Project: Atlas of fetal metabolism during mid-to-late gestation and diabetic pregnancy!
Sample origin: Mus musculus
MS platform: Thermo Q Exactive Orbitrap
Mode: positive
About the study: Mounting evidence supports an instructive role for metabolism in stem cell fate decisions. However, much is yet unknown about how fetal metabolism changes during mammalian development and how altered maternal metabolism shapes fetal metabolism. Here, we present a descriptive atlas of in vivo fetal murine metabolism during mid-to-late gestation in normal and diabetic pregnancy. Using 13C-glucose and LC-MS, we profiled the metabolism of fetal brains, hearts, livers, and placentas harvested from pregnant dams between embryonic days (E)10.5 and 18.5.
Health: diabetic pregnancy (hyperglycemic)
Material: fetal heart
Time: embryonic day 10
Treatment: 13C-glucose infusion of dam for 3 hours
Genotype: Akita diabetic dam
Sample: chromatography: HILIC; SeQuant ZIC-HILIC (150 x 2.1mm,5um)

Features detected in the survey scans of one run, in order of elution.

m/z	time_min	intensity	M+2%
962.7655	18.60	6.9e4	-
721.8106	18.60	6.9e4	-
470.8896	18.60	6.1e4	-
785.7831	18.60	5.7e4	-
736.7467	18.60	4.1e4	-
440.8373	18.65	3.3e5	-
586.8194	18.65	3.3e5	-
670.8012	18.65	3.1e5	-
462.8189	18.65	3.1e5	-
524.8194	18.65	2.0e5	-
794.8019	18.65	2.0e5	-
692.7836	18.65	1.7e5	-
608.8009	18.65	1.6e5	-
324.9072	18.65	1.3e5	-
302.9254	18.65	1.2e5	-
630.7837	18.65	1.2e5	-
502.8113	18.65	1.1e5	-
144.9200	18.65	1.0e5	-
690.8105	18.65	1.0e5	-
637.8287	18.65	9.8e4	-
659.8102	18.65	7.9e4	-
679.8196	18.65	7.8e4	-
364.9255	18.65	7.5e4	-
606.8280	18.65	6.9e4	-
774.7915	18.65	6.2e4	-
617.8194	18.65	6.2e4	-
236.9540	18.65	5.9e4	-
408.8896	18.65	5.7e4	-
650.8196	18.65	5.6e4	-
250.9330	18.65	5.0e4	-
776.7650	18.65	4.8e4	-
364.8996	18.65	4.0e4	-
330.8755	18.65	3.5e4	-
398.8453	18.65	3.5e4	-
258.9359	18.71	2.4e5	-
144.8806	18.71	1.0e5	-
144.9321	18.71	8.9e4	-
916.7407	18.71	7.7e4	-
184.9462	18.71	6.9e4	-
708.7570	18.71	6.0e4	-
854.7385	18.71	5.3e4	-
554.8714	18.71	4.8e4	-
645.8152	18.71	4.6e4	-
374.8658	18.71	4.4e4	-
184.8530	18.71	4.3e4	-
584.7566	18.71	4.1e4	-
595.8366	18.71	3.8e4	-
510.9080	18.71	3.1e4	-
250.8464	18.71	2.8e4	-
250.9045	18.71	2.7e4	-
192.9644	18.76	2.5e5	-
664.7936	18.76	2.4e5	-
144.9456	18.76	2.1e5	-
144.9073	18.76	2.0e5	-
412.8213	18.76	1.8e5	-
518.8112	18.76	1.7e5	-
748.7756	18.76	1.7e5	-
686.7753	18.76	1.3e5	-
230.9074	18.76	1.1e5	-
832.7582	18.76	1.1e5	-
218.9433	18.76	9.3e4	-
540.7933	18.76	8.3e4	-
810.7758	18.76	7.9e4	-
770.7575	18.76	7.3e4	-
111.9789	18.76	5.7e4	-
562.7751	18.76	4.3e4	-
740.7880	18.76	4.3e4	-
625.8063	18.76	4.2e4	-
227.9252	18.76	4.0e4	-
518.7845	18.76	4.0e4	-
730.7390	18.76	4.0e4	-
572.8244	18.76	3.8e4	-
144.9512	18.76	3.6e4	-
498.8277	18.76	3.5e4	-
653.8021	18.76	3.5e4	-
706.7834	18.76	3.4e4	-
728.7928	18.76	3.1e4	-
580.8114	18.81	3.2e5	-
224.9119	18.81	2.5e5	-
496.8293	18.81	2.4e5	-
171.1488	18.81	2.4e5	-
434.8291	18.81	2.2e5	-
390.8651	18.81	2.2e5	-
642.8116	18.81	1.9e5	-
80.9542	18.81	1.7e5	-
478.7928	18.81	1.4e5	-
456.8112	18.81	1.4e5	-
602.7932	18.81	1.4e5	-
726.7937	18.81	1.4e5	-
308.8551	18.81	1.1e5	-
680.7670	18.81	9.1e4	-
280.9436	18.81	8.5e4	-
764.7491	18.81	7.6e4	-
742.7667	18.81	6.6e4	-
624.7748	18.81	6.4e4	-
184.9109	18.81	6.0e4	-
702.7492	18.81	5.3e4	-
184.9282	18.81	5.1e4	-
494.7666	18.81	5.0e4	-
472.7852	18.81	5.0e4	-
582.8101	18.81	4.9e4	-
184.9121	18.81	4.8e4	-
932.7134	18.81	4.8e4	-
270.8996	18.81	4.7e4	-
346.8369	18.81	4.3e4	-
786.7313	18.81	4.1e4	-
184.9866	18.81	3.8e4	-
646.7573	18.81	3.8e4	-
520.8100	18.81	3.5e4	-
476.8457	18.81	3.2e4	-
826.7483	18.81	2.9e4	-
695.7927	18.81	2.6e4	-
342.9435	18.81	2.5e4	-
226.9100	18.81	2.5e4	-
78.9635	18.81	2.5e4	-
143.9431	18.81	2.1e4	-
372.8287	18.87	3.5e5	-
306.8830	18.87	3.3e5	-
474.8475	18.87	2.2e5	-
144.9089	18.87	2.1e5	-
574.8035	18.87	1.9e5	-
144.9476	18.87	1.8e5	-
344.8389	18.87	1.7e5	-
428.8211	18.87	1.5e5	-
366.8208	18.87	1.5e5	-
144.9209	18.87	1.4e5	-
284.8753	18.87	1.3e5	-
596.7852	18.87	1.2e5	-
144.9331	18.87	1.2e5	-
144.9221	18.87	1.2e5	-
388.8025	18.87	1.0e5	-
79.9902	18.87	9.4e4	-
168.9230	18.87	8.8e4	-
512.8032	18.87	8.7e4	-
246.8811	18.87	7.3e4	-
658.7857	18.87	6.8e4	-
184.8937	18.87	6.3e4	-
406.8391	18.87	6.3e4	-
490.8214	18.87	6.2e4	-
308.8807	18.87	5.8e4	-
534.7851	18.87	5.7e4	-
428.7957	18.87	5.7e4	-
184.9486	18.87	5.6e4	-
450.8029	18.87	5.3e4	-
618.7671	18.87	5.3e4	-
280.2628	18.87	5.2e4	-
848.7315	18.87	4.4e4	-
576.8017	18.87	4.0e4	-
622.8023	18.87	3.9e4	-
392.8629	18.87	3.9e4	-
151.9712	18.87	3.8e4	-
640.7485	18.87	3.6e4	-
598.7833	18.87	3.6e4	-
324.8291	18.87	3.6e4	-
436.8269	18.87	2.8e4	-
170.9438	18.87	2.6e4	-
167.9449	18.87	2.5e4	-
556.7667	18.87	2.5e4	-
262.8550	18.87	2.4e4	-
864.7046	18.87	2.3e4	-
724.7307	18.87	2.3e4	-
282.8387	18.93	3.6e5	-
216.8673	18.93	2.2e5	-
322.8311	18.93	1.8e5	-
138.9191	18.93	1.5e5	-
260.8569	18.93	1.2e5	-
96.9280	18.93	9.0e4	-
284.8368	18.93	7.6e4	-
322.8569	18.93	6.9e4	-
124.9437	18.93	5.2e4	-
89.0689	18.93	5.1e4	-
218.8655	18.93	5.0e4	-
160.8789	18.93	4.9e4	-
612.7589	18.93	4.5e4	-
144.9516	18.93	4.3e4	-
590.7773	18.93	4.1e4	-
160.8938	18.93	3.8e4	-
430.8189	18.93	3.5e4	-
164.8973	18.93	2.9e4	-
682.7654	18.93	2.5e4	-
360.8128	18.93	1.9e4	-
338.8049	18.93	1.8e4	-
178.8731	18.98	9.0e4	-
144.8821	18.98	5.3e4	-
298.8126	18.98	4.0e4	-
272.0320	18.98	3.5e4	-
444.7948	18.98	2.8e4	-
140.9171	18.98	2.3e4	-
130.9515	18.98	2.1e4	-
243.9800	19.03	3.4e4	-
144.9105	19.15	2.0e4	-
143.9847	19.15	9.3e3	-
159.1489	19.31	7.3e3	-
734.6967	19.44	7.0e3	-
634.7410	19.44	6.8e3	-
510.7411	19.44	6.5e3	-
880.6792	19.44	5.8e3	-
232.0398	19.49	2.4e4	-
712.7144	19.49	1.1e4	-
796.6966	19.49	7.4e3	-
550.7585	19.49	6.1e3	-
101.0712	19.49	5.3e3	-
614.7575	19.49	5.1e3	-
288.0059	19.55	2.6e4	-
628.7329	19.55	1.4e4	-
544.7510	19.55	8.6e3	-
592.7753	19.55	7.5e3	-
622.7250	19.55	7.3e3	-
522.7694	19.55	6.4e3	-
690.7322	19.55	6.0e3	-
444.7702	19.55	5.8e3	-
384.7929	19.55	5.7e3	-
566.7326	19.55	5.4e3	-
298.8125	19.61	3.9e4	-
277.0940	19.61	3.9e4	-
360.8126	19.61	2.8e4	-
382.7949	19.61	2.1e4	-
444.7945	19.61	2.0e4	-
276.8307	19.61	1.8e4	-
606.7510	19.61	1.7e4	-
338.8048	19.61	1.3e4	-
460.7685	19.61	1.1e4	-
300.8106	19.61	1.1e4	-
506.7952	19.61	1.1e4	-
404.7765	19.61	1.1e4	-
528.7769	19.61	1.0e4	-
728.6883	19.61	9.4e3	-
232.8412	19.61	9.3e3	-
422.8128	19.61	9.3e3	-
338.8308	19.61	9.3e3	-
398.7691	19.61	8.6e3	-
466.7771	19.61	7.7e3	-
644.7069	19.61	7.7e3	-
376.7866	19.61	7.3e3	-
812.6714	19.61	6.8e3	-
362.8103	19.61	6.8e3	-
650.7144	19.61	6.7e3	-
250.0067	19.61	5.9e3	-
608.7492	19.61	5.6e3	-
250.0368	19.61	5.0e3	-
446.7931	19.67	7.2e3	-
351.1302	19.67	5.9e3	-
212.1782	19.73	2.9e4	-
137.9801	19.73	9.9e3	-
172.9191	19.73	9.3e3	-
194.8765	19.73	9.2e3	-
320.8358	19.73	8.9e3	-
316.8144	19.73	8.1e3	-
218.1021	19.73	7.3e3	-
152.9199	19.73	6.8e3	-
274.8576	19.73	6.7e3	-
360.8281	19.73	6.3e3	-
250.8428	19.73	5.9e3	-
254.8642	19.73	5.5e3	-
356.8052	19.73	5.0e3	-
234.8692	19.79	1.6e4	-
238.8905	19.79	1.5e4	-
218.8909	19.79	1.1e4	-
340.8304	19.79	1.0e4	-
516.8423	19.79	7.4e3	-
304.8617	19.79	6.7e3	-
422.7765	19.79	6.2e3	-
128.0817	19.79	4.9e3	-
274.8251	19.79	4.9e3	-
258.8835	19.85	1.2e4	-
344.8541	19.85	9.4e3	-
174.8956	19.85	9.0e3	-
258.8516	19.85	8.8e3	-
406.8018	19.85	8.2e3	-
218.8592	19.85	6.7e3	-
212.0631	19.91	4.2e4	-
209.0685	19.91	3.8e4	-
156.9452	19.91	2.8e4	-
196.8776	19.91	1.9e4	-
178.9026	19.91	1.8e4	-
500.8685	19.91	1.7e4	-
300.8405	19.91	1.4e4	-
142.0263	19.91	1.3e4	-
219.9289	19.91	1.2e4	-
153.9575	19.91	9.7e3	-
390.8283	19.91	8.9e3	-
182.9488	19.91	6.3e3	-
236.8703	19.91	5.9e3	-
167.0465	19.91	5.3e3	-
104.0708	19.97	2.6e5	-
212.1280	19.97	5.8e4	-
180.9036	19.97	3.2e4	-
212.0101	19.97	2.9e4	-
222.9164	19.97	2.5e4	-
202.9175	19.97	2.3e4	-
158.9217	19.97	2.2e4	-
136.9460	19.97	1.3e4	-
266.9062	19.97	1.2e4	-
200.9350	19.97	9.3e3	-
356.0143	19.97	7.6e3	-
118.1004	19.97	6.6e3	-
312.0245	19.97	6.4e3	-
377.9956	19.97	6.1e3	-
252.8893	19.97	5.3e3	-
218.8952	20.03	3.8e4	-
284.8664	20.03	2.4e4	-
242.9095	20.03	1.9e4	-
220.8960	20.03	1.3e4	-
242.8775	20.03	1.3e4	-
196.9376	20.03	1.0e4	-
374.8546	20.03	9.5e3	-
328.8810	20.03	9.4e3	-
202.8855	20.03	8.5e3	-
244.9246	20.03	7.6e3	-
204.9152	20.03	6.9e3	-
282.8699	20.03	5.9e3	-
112.0758	20.03	5.9e3	-
300.8936	20.03	5.1e3	-
212.1763	20.09	3.5e4	-
296.8842	20.09	5.2e3	-
212.0596	20.15	5.7e4	-
128.9534	20.20	3.4e5	-
168.9457	20.20	2.4e5	-
296.9172	20.20	5.1e4	-
318.8992	20.20	3.5e4	-
274.9354	20.20	2.6e4	-
358.9173	20.20	1.6e4	-
402.8814	20.20	1.0e4	-
526.8816	20.20	1.0e4	-
252.9278	20.20	6.5e3	-
464.8814	20.20	5.6e3	-
234.9171	20.26	8.1e4	-
484.8940	20.26	3.1e4	-
226.9037	20.26	2.0e4	-
312.9062	20.26	9.9e3	-
212.9351	20.26	8.6e3	-
402.0146	20.26	8.5e3	-
266.8961	20.26	8.0e3	-
356.8966	20.26	6.9e3	-
310.9114	20.26	6.1e3	-
248.9114	20.26	5.1e3	-
292.9072	20.32	2.1e4	-
212.0508	20.32	1.9e4	-
212.1157	20.32	1.6e4	-
362.0219	20.32	1.3e4	-
204.9224	20.32	1.2e4	-
187.9445	20.32	7.9e3	-
244.9018	20.32	7.6e3	-
398.8720	20.32	6.8e3	-
294.9220	20.32	5.1e3	-
286.9273	20.32	5.0e3	-
164.9297	20.38	6.3e4	-
212.1298	20.38	5.5e4	-
186.9115	20.38	2.5e4	-
228.9503	20.38	2.4e4	-
188.9411	20.38	8.8e3	-
424.0220	20.38	7.3e3	-
212.0738	20.45	1.6e4	-
212.1192	20.45	1.2e4	-
175.1186	20.45	5.3e3	-
226.9358	20.50	3.8e4	15
268.8925	20.50	3.7e4	-
206.9431	20.50	3.7e4	-
184.9609	20.50	2.1e4	-
358.8786	20.50	1.2e4	-
280.9106	20.50	1.2e4	-
264.9330	20.50	1.1e4	-
252.0244	20.50	6.2e3	-
133.0970	20.50	5.8e3	-
202.9213	20.56	7.9e4	-
140.9712	20.56	7.0e4	-
186.9437	20.56	6.0e4	-
212.1783	20.56	4.2e4	-
180.9636	20.56	2.9e4	-
380.1901	20.56	1.0e4	-
328.9093	20.56	7.8e3	-
260.8793	20.56	7.1e3	-
203.9553	20.62	3.6e4	-
250.9324	20.62	2.2e4	-
145.0186	20.62	1.3e4	-
162.0450	20.62	8.6e3	-
284.9195	20.62	7.0e3	-
142.9478	20.68	7.0e4	-
212.0094	20.74	1.4e4	-
212.1214	20.74	9.5e3	-
238.8980	20.74	9.2e3	-
214.9387	20.80	1.1e4	-
222.9205	20.80	9.8e3	-
376.0164	20.92	6.3e3	-
156.9903	20.98	5.4e3	-
171.1201	20.98	5.0e3	-
212.0122	21.03	3.4e4	-
406.8862	21.09	6.7e3	-
300.9098	21.09	6.6e3	-
161.9985	21.09	4.9e3	-
218.9481	21.15	2.9e4	-
260.9112	21.15	8.4e3	-
201.9725	21.15	7.6e3	-
334.0476	21.15	7.1e3	-
380.0200	21.15	4.9e3	-
192.1591	21.21	7.4e3	-
212.0743	21.27	1.3e4	-
223.9537	21.27	1.1e4	-
212.1112	21.27	1.1e4	-
240.9182	21.27	5.7e3	-
